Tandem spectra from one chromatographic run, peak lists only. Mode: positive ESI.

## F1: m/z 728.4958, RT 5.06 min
M/Z;relative abundance
150.130;5.5
305.153;3.4
306.173;4.0
328.160;7.8
346.170;18.0
364.168;6.6
440.122;3.3
531.310;3.4
552.370;3.7
558.319;3.5
588.411;3.9
614.367;5.4
618.315;4.5
670.260;4.3
670.439;24.1
671.435;10.7
672.436;9.2
685.441;9.5
686.439;8.2
703.030;4.0
726.583;5.1
728.499;100.0

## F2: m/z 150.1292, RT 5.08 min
M/Z;relative abundance
120.082;1.6
134.098;6.9
135.105;50.0
136.110;4.0
150.129;100.0

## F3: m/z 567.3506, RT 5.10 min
M/Z;relative abundance
150.129;6.9
167.151;4.8
179.068;9.0
180.075;6.9
181.048;6.9
226.953;5.6
235.057;4.5
241.116;4.6
253.069;8.1
277.176;24.6
278.181;5.6
327.162;9.0
329.170;4.9
391.215;7.4
392.210;6.0
451.231;4.6
452.240;7.4
504.334;9.3
563.351;13.3
564.362;31.5
565.363;32.3
567.352;100.0

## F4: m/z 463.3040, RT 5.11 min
M/Z;relative abundance
239.049;5.0
250.137;5.3
351.174;27.3
352.188;4.8
353.194;7.6
422.239;5.2
423.262;5.8
442.404;4.0
443.314;3.6
460.350;9.9
461.343;13.8
463.304;100.0

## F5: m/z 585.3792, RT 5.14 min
M/Z;relative abundance
472.266;3.3
583.362;100.0
585.381;24.5

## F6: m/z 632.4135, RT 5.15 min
M/Z;relative abundance
161.140;7.5
166.057;7.2
193.126;6.4
248.129;23.5
249.129;6.0
250.137;7.5
266.133;16.2
267.149;6.7
284.149;15.4
293.172;25.5
309.139;9.0
319.188;10.4
329.242;16.0
365.194;7.3
379.207;9.0
440.281;6.7
460.257;10.5
461.250;6.0
477.322;18.5
520.273;10.7
630.395;9.6
632.422;100.0

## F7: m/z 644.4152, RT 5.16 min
M/Z;relative abundance
260.127;8.4
262.144;24.0
280.155;28.5
298.164;8.1
302.138;9.7
414.262;28.8
472.261;25.5
474.279;39.6
475.280;12.3
477.314;36.4
478.322;12.8
526.381;24.8
532.282;14.7
533.300;8.8
534.300;28.6
535.296;8.0
584.388;25.1
585.398;10.3
586.406;100.0
587.407;31.7
642.424;75.8
644.411;55.2

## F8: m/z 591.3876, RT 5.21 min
M/Z;relative abundance
136.113;18.3
150.134;8.0
294.168;3.7
461.242;3.3
477.318;7.6
479.260;14.1
480.265;9.4
550.419;3.9
553.420;3.1
588.425;6.1
589.401;12.0
591.387;100.0

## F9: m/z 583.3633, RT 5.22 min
M/Z;relative abundance
150.128;1.1
219.215;1.1
238.110;0.8
277.175;1.1
281.141;1.4
282.141;1.5
329.178;1.9
343.153;0.7
401.189;7.7
415.171;4.7
417.172;1.1
441.201;0.9
497.270;2.1
522.354;1.3
580.528;1.2
581.341;0.8
581.580;0.9
583.361;100.0

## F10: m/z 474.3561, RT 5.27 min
M/Z;relative abundance
125.055;1.6
153.056;2.9
171.066;5.6
248.094;2.7
249.072;6.1
250.098;2.7
305.131;20.7
306.139;3.4
360.219;3.7
361.194;35.0
362.222;21.0
363.226;3.7
365.194;10.5
413.266;2.9
417.261;8.5
418.266;1.9
419.239;1.5
470.463;1.5
471.351;1.3
472.336;13.8
472.474;2.4
474.353;100.0

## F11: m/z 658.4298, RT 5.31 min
M/Z;relative abundance
150.127;3.9
200.140;3.7
228.138;7.8
246.150;13.5
256.133;8.1
274.145;17.5
292.156;25.6
310.167;8.8
314.134;6.2
374.158;8.2
375.164;3.7
426.259;19.4
427.266;5.3
486.279;25.8
487.283;4.7
538.388;9.5
546.302;20.8
547.305;7.8
598.406;34.1
599.410;15.4
600.420;3.7
658.425;100.0

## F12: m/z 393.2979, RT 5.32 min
M/Z;relative abundance
149.025;17.3
279.153;40.2
280.155;4.0
391.279;100.0

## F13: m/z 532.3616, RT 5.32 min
M/Z;relative abundance
150.128;34.1
391.279;100.0
393.288;57.2
417.252;20.6
467.371;22.2
495.295;70.7
496.285;19.8
511.095;32.6
529.346;27.8
530.420;42.1

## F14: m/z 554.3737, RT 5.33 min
M/Z;relative abundance
243.142;6.0
249.126;4.3
266.141;5.9
267.139;5.9
309.259;6.5
313.181;4.6
335.223;4.0
337.245;6.9
374.232;19.6
391.278;4.2
446.253;4.0
467.383;4.6
486.354;100.0
487.361;22.6
488.357;9.9
511.285;6.7
522.281;4.0
550.622;7.8
551.421;5.4
551.636;11.5
552.385;4.2
552.550;6.2

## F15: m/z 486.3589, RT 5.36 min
M/Z;relative abundance
262.108;2.0
374.232;29.7
375.235;5.0
445.330;2.2
483.295;1.7
486.357;100.0

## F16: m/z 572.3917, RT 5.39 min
M/Z;relative abundance
150.130;78.9
151.133;6.0
193.126;2.9
202.129;5.2
248.126;7.6
249.135;3.9
266.138;10.7
288.128;4.6
317.169;5.6
318.175;3.7
348.145;4.2
359.250;3.7
400.246;20.5
460.264;34.8
461.275;6.6
462.288;3.3
497.323;2.4
512.373;15.5
513.359;7.1
569.404;7.0
569.610;3.3
572.391;100.0

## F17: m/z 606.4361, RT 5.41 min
M/Z;relative abundance
149.091;4.6
150.130;30.7
190.123;5.5
217.122;4.8
235.133;8.3
258.154;15.5
276.165;20.8
277.168;13.4
280.116;5.3
294.189;4.4
322.168;15.4
336.182;25.4
364.242;6.8
365.228;4.8
382.182;6.4
392.250;5.7
393.230;5.2
434.294;19.4
494.312;26.2
495.314;11.4
604.419;4.7
606.433;100.0

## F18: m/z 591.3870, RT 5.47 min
M/Z;relative abundance
150.130;3.7
151.130;1.6
193.049;2.5
211.061;4.3
213.079;3.8
229.073;2.4
267.121;1.5
305.185;1.8
419.237;3.1
421.249;2.8
423.201;1.6
479.261;16.5
480.263;7.6
481.276;12.4
482.278;3.2
531.354;3.5
532.372;1.4
533.381;8.3
535.323;3.8
537.326;1.4
589.413;1.9
591.386;100.0

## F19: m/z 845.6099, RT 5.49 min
M/Z;relative abundance
207.110;5.1
233.082;8.0
261.086;4.5
279.087;30.0
280.091;10.2
297.097;13.6
305.173;3.9
449.216;14.0
561.341;15.7
562.350;6.5
618.401;5.4
621.356;7.9
673.466;17.8
674.469;11.9
730.531;5.6
733.486;24.8
734.492;7.5
785.591;22.9
786.595;16.2
842.651;9.5
843.644;12.3
845.612;100.0

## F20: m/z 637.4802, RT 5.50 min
M/Z;relative abundance
150.131;24.2
212.123;9.1
313.182;66.9
314.184;17.8
315.185;8.5
347.305;5.3
348.286;8.2
397.279;100.0
398.293;15.0
399.280;13.3
477.319;6.2
528.377;6.9
572.386;4.3
614.740;7.7
634.456;5.8
635.408;7.8

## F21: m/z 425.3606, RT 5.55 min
M/Z;relative abundance
407.292;1.5
423.326;25.8
425.360;100.0

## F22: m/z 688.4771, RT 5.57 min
M/Z;relative abundance
244.142;4.9
251.095;41.6
269.106;12.0
290.141;5.5
308.152;20.5
325.166;4.9
404.203;11.6
516.329;31.4
517.327;7.9
519.292;10.1
572.393;4.4
574.334;7.3
576.343;18.6
577.355;9.7
626.443;6.0
628.458;35.6
629.459;12.2
631.419;24.2
632.429;5.3
686.003;4.8
686.466;16.3
688.478;100.0

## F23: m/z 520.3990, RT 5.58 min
M/Z;relative abundance
149.095;3.7
163.115;4.6
181.115;4.4
190.123;4.2
191.110;13.7
192.111;5.7
209.116;10.7
232.133;4.3
250.146;100.0
251.155;10.7
278.140;22.1
279.140;5.1
296.153;26.8
362.265;3.9
408.275;19.2
409.276;6.5
481.287;4.5
517.338;9.9
518.339;7.7
520.401;53.1

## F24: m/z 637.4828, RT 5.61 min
M/Z;relative abundance
136.108;25.4
212.122;38.5
313.181;49.7
314.201;18.9
347.300;21.9
348.292;23.1
365.195;26.0
397.278;63.9
521.312;16.6
524.329;30.2
592.764;24.3
596.790;24.3
634.456;44.4
635.451;100.0

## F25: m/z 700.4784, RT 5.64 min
M/Z;relative abundance
246.150;4.0
256.135;11.2
274.147;7.8
284.130;2.9
292.157;3.1
302.142;10.3
317.173;3.6
320.151;26.0
321.153;5.5
416.205;15.5
417.204;2.4
445.254;3.4
476.226;2.6
528.330;30.4
529.335;10.0
530.329;2.1
588.354;13.3
589.359;6.3
640.456;36.8
641.456;13.3
642.463;4.2
700.478;100.0

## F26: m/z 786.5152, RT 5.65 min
M/Z;relative abundance
254.154;13.1
282.148;14.0
283.158;7.9
300.160;15.5
318.171;8.5
319.173;10.4
328.152;13.1
346.165;26.3
364.180;11.4
502.244;10.6
554.343;14.7
614.358;20.1
615.385;12.2
666.475;10.1
670.439;10.0
674.387;7.6
675.405;8.8
726.492;39.0
727.504;28.8
728.517;10.9
762.508;8.2
786.517;100.0

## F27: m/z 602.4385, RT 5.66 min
M/Z;relative abundance
150.129;11.4
151.082;4.5
161.060;4.7
179.073;6.4
207.063;13.2
225.081;15.6
226.085;5.7
243.080;6.5
245.980;4.6
282.142;4.5
377.199;6.2
378.190;8.1
433.255;25.4
488.299;11.8
489.309;6.7
490.313;27.5
491.312;6.8
493.280;31.9
545.380;50.9
546.378;6.2
600.423;43.0
602.438;100.0

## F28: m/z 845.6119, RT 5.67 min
M/Z;relative abundance
145.063;4.5
150.129;10.6
233.082;10.5
279.083;25.9
297.099;13.5
305.163;6.2
449.211;12.5
506.274;4.9
519.366;5.4
561.339;19.2
562.338;10.9
618.376;7.3
621.362;6.8
673.462;24.3
674.465;8.6
733.475;7.1
734.496;5.8
785.584;31.5
786.601;19.1
787.594;5.2
842.641;16.1
845.599;100.0

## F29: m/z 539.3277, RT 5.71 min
M/Z;relative abundance
439.079;7.2
479.353;10.8
497.273;24.0
535.297;4.7
537.346;100.0

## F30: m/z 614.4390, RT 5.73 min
M/Z;relative abundance
372.180;1.9
390.190;11.4
391.193;2.6
502.312;36.9
503.316;10.3
504.323;1.8
558.367;2.0
614.440;100.0

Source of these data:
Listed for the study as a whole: unidentified soil organisms, unidentified plant colonizing microorganisms
Instrument: micrOTOF-Q II
Preparation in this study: Swabs soaked in ethyl acetate used to sample plant surfaces and soil; extracts analysed by LC-MS on a micrOTOF-Q II.
Extract: ethyl acetate
Material: soil swab
Dataset: Tomato Plant 3D Swabs with controls
MassIVE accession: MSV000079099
